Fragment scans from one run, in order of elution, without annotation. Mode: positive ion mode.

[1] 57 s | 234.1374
87.0431 38
89.0479 3
132.0852 3
133.0917 5
148.1128 100
149.1161 13
175.0692 3
177.0776 3
188.0996 3

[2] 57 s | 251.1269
67.0534 14
87.0555 13
94.0646 22
95.0865 100
96.0878 10
98.9739 10
107.0957 10
119.0838 7
136.1125 37
146.0966 10
146.1102 13
148.1136 33
153.0553 14
153.0978 8
164.1071 23
190.1193 8
205.1370 9
234.1185 7

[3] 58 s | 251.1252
87.0432 26
94.0686 9
95.0844 100
96.0868 14
107.0850 11
115.0494 9
136.1133 21
148.1143 22
149.0737 8
153.0564 10
164.1051 35
164.1641 9
165.1006 11
167.0333 9
192.0574 11
192.1006 24
205.1084 10
207.1796 9

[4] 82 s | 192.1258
132.0803 10
133.0887 17
146.0953 5
148.1135 100
149.1134 19
174.1302 4
176.1087 7

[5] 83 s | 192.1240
132.0820 21
133.0876 13
146.0974 6
148.1129 100
149.1155 8
150.0857 5
174.1280 9
176.1075 6
178.1199 5

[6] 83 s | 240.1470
67.0548 21
69.0699 20
81.0670 13
84.0548 13
86.0581 77
87.0434 45
93.0769 14
95.0877 36
109.1008 100
111.1178 13
119.0818 21
136.1099 24
137.0944 30
154.1199 45
155.1306 11
166.1232 19
194.1546 24
222.1425 24

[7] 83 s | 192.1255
106.0647 7
132.0799 16
133.0920 12
148.1114 100
149.1141 10
161.1204 5

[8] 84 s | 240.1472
67.0523 47
69.0338 13
81.0694 11
86.0594 63
87.0431 100
93.0683 15
95.0852 70
109.1019 99
110.1020 12
112.0770 31
119.0841 14
136.1115 31
137.0963 25
139.1102 11
154.1235 55
166.1214 36
194.1499 15
222.1385 24

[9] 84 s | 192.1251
132.0802 19
133.0879 20
148.1115 100
149.1120 15
161.1193 6
174.1291 4
176.1105 9
176.1587 5
177.1119 6
177.1547 5

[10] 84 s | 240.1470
67.0573 23
69.0703 16
81.0833 11
86.0602 73
87.0460 66
93.0705 11
95.0850 50
96.0875 12
109.1029 100
112.0730 34
119.0868 18
136.1113 27
137.0962 18
154.1274 39
166.1230 27
194.1522 27
222.1451 37
223.1389 11

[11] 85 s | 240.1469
67.0560 31
69.0325 16
69.0694 46
86.0593 62
87.0434 49
95.0464 9
95.0834 54
107.0827 9
109.1003 100
112.0771 27
119.0860 28
136.1113 14
137.0975 27
154.1216 52
155.1262 10
166.1232 20
194.1591 14
222.1470 20

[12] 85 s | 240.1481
67.0554 21
69.0687 27
84.0445 12
86.0602 100
87.0448 61
95.0873 56
107.0866 11
109.1003 84
112.0753 28
117.0665 10
119.0843 11
136.1110 27
137.0976 31
154.1215 82
166.1208 20
194.1541 16
222.1508 28
223.1440 13

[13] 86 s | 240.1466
67.0548 28
69.0677 15
81.0678 15
86.0626 33
87.0448 61
91.0546 8
95.0865 30
109.1001 100
112.0749 20
119.0856 16
136.1130 14
137.0928 25
139.1081 9
154.1243 34
155.1253 10
166.1254 26
194.1595 9
222.1419 11

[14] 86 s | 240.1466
67.0550 19
69.0706 16
84.0597 8
86.0597 56
87.0427 49
95.0879 41
109.1006 100
111.1136 13
112.0745 25
119.0908 9
136.1197 10
137.1044 14
138.1354 9
154.1227 26
166.1232 14
194.1485 8
204.1382 8
222.1483 24

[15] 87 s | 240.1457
67.0533 29
69.0336 10
69.0696 32
81.0707 12
86.0587 86
87.0444 59
95.0847 49
109.1018 100
110.1042 17
112.0325 8
112.0748 29
119.0848 26
136.1126 14
137.0938 24
154.1230 62
166.1256 27
194.1546 17
222.1483 29

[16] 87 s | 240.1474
67.0542 13
69.0688 26
81.0662 8
86.0609 63
87.0456 53
95.0449 12
95.0861 43
109.1001 100
110.1012 12
111.1175 15
112.0759 36
119.0857 28
136.1138 20
137.0971 26
154.1230 62
166.1220 16
194.1557 25
222.1489 31

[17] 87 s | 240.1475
67.0524 19
69.0696 28
86.0596 53
87.0443 62
95.0843 56
109.1011 100
110.1067 11
111.1143 10
112.0753 31
117.0761 7
119.0845 18
136.1100 26
137.0961 36
154.1205 65
166.1197 14
194.1519 16
204.1389 9
222.1447 34

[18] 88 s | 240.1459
67.0562 7
69.0416 8
69.0686 24
86.0603 46
87.0433 58
95.0849 41
109.1017 100
110.1034 8
111.1143 8
112.0759 17
119.0864 16
136.1106 12
137.0986 24
154.1213 50
166.1225 23
194.1546 11
222.1490 15
223.1500 8

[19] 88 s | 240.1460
67.0550 28
69.0730 8
86.0612 54
87.0436 68
93.0671 8
95.0847 60
96.0879 9
107.0848 10
109.1009 100
111.1165 10
112.0756 33
119.0850 9
136.1155 12
137.0986 18
154.1245 38
166.1221 16
194.1549 12
222.1492 25

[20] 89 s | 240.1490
67.0564 19
69.0724 11
81.0710 11
86.0604 100
87.0444 67
95.0490 15
95.0863 57
96.0866 10
109.1010 91
110.1033 8
111.1184 12
112.0760 35
119.0874 19
136.1125 20
137.0983 34
154.1222 58
166.1219 32
222.1500 18

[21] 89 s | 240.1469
67.0538 33
69.0720 27
86.0603 100
87.0442 93
95.0532 18
95.0857 54
96.0875 10
109.1028 87
110.1042 15
112.0753 31
136.1176 11
137.0967 53
139.1158 13
154.1221 72
155.1212 17
166.1247 11
194.1556 17
222.1473 36

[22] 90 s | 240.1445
67.0546 23
69.0704 11
81.0708 10
86.0606 46
87.0428 41
95.0481 6
95.0854 38
109.1002 100
111.1159 6
112.0767 11
119.0851 19
136.1111 12
137.0939 14
154.1230 39
166.1189 8
194.1539 11
222.1493 23
223.1542 10

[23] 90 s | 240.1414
67.0536 13
69.0311 10
69.0701 8
81.0684 11
86.0588 39
87.0436 81
91.0502 10
95.0856 39
109.1017 100
110.1019 12
111.1120 12
112.0760 32
119.0862 18
136.1118 11
137.0991 14
154.1213 42
166.1205 15
222.1506 26

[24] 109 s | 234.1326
81.0745 4
87.0428 30
98.9760 6
133.0912 4
141.0173 5
148.1126 100
149.1159 10
218.1775 5
232.1238 4

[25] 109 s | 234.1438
87.0438 28
133.0918 6
143.9493 5
148.1136 100
149.1144 10
150.0931 5
232.1394 9
234.1465 39

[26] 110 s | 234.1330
87.0433 44
132.0941 5
148.1146 100
149.1188 10
232.1334 8

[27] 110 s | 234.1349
83.0486 5
87.0440 33
95.0851 5
109.1039 5
148.1132 100
149.1149 12
174.1307 5

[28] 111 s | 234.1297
87.0415 25
132.0813 8
133.0894 5
148.1114 100
149.1146 12
173.0905 4
232.1389 5

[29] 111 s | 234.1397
87.0426 41
133.0887 5
148.1121 100
149.1163 12
232.1329 5

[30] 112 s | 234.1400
87.0445 45
133.0891 8
148.1105 100
149.1143 12
232.1270 4

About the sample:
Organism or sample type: Eremophila densifolia
Acquired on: micrOTOF-Q II
Study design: Leaf extracts of 291 species and subspecies of the plant tribe Myoporeae, mainly Eremophila, were profiled by untargeted LC-MS/MS to build a molecular network of chemical diversity. Samples are grouped by phylogenetic clade, leaf traits, pollination, distribution and traditional use. Pooled QC samples are included.
Setting: eremean
Material: leaf extract
Phylogenetic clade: h3
Project: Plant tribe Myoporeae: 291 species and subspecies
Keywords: Eremophila, Scrophulariaceae, Myoporeae, diterpenoid, serrulatane, viscidane
